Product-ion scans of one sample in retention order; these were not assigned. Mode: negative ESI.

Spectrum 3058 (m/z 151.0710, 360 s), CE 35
(59.0411,2) (86.0510,36) (88.0667,100) (106.0772,89) (123.0447,3)
(133.0597,3) (151.0703,33)

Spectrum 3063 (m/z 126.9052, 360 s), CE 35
(55.0186,3) (67.0314,1) (79.0534,1) (80.9165,4) (94.9266,2)
(97.0276,2) (126.9045,100)

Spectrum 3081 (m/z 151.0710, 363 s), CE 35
(86.0510,39) (88.0666,100) (93.0343,2) (106.0772,85) (109.0405,3)
(123.0557,3) (133.0600,2) (151.0702,36)

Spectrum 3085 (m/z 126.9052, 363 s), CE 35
(65.9981,1) (80.9165,5) (83.0500,2) (85.0403,2) (99.0085,1)
(119.0385,1) (126.9045,100)

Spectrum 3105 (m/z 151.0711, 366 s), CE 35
(86.0509,31) (88.0666,100) (106.0772,92) (107.0499,4) (109.0404,3)
(123.0565,2) (133.0598,3) (151.0702,36)

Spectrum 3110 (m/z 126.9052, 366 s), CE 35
(55.0187,2) (65.9983,1) (71.0137,1) (72.9843,1) (78.8903,1)
(80.9165,4) (83.0499,3) (85.0404,2) (126.9046,100)

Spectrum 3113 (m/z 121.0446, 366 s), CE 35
(75.0084,30) (77.0543,100) (92.0264,22) (102.0275,7) (121.0441,21)

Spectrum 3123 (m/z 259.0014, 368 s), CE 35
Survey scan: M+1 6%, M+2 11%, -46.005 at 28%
(58.9587,8) (59.0135,9) (102.9484,32) (102.9831,6) (145.0082,14)
(146.9383,18) (154.9921,100) (170.9873,7) (174.9983,58) (192.9886,20)

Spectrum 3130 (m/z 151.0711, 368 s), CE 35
(86.0509,32) (88.0666,100) (90.9989,2) (106.0771,98) (107.0497,3)
(109.0402,3) (123.0558,3) (151.0701,40)

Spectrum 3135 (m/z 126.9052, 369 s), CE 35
(58.0296,1) (65.9982,2) (80.9166,3) (83.0500,2) (85.0403,2)
(126.9047,100)

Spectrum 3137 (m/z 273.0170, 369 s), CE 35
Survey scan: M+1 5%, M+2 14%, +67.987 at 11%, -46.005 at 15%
(92.9956,29) (107.1080,12) (125.0562,10) (128.9956,43) (142.9922,14)
(149.0017,31) (169.0078,100) (189.0141,21) (195.9467,11) (232.1613,10)

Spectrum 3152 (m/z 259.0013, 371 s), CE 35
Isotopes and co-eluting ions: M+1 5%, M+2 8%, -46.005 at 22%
(68.9953,5) (102.9484,33) (145.0077,9) (146.9378,14) (154.9921,100)
(167.1141,5) (174.9981,66) (192.9887,17) (195.0048,11) (259.0017,6)

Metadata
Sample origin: Homo sapiens
Instrument: Thermo Orbitrap Fusion Lumos Tribrid
Sample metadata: clinical group: leukemia; method: reversed-phase negative mode; material: pre-infusion CD19 CAR-T cells; outcome: Short term responders; sample source: CAR-T cells
Data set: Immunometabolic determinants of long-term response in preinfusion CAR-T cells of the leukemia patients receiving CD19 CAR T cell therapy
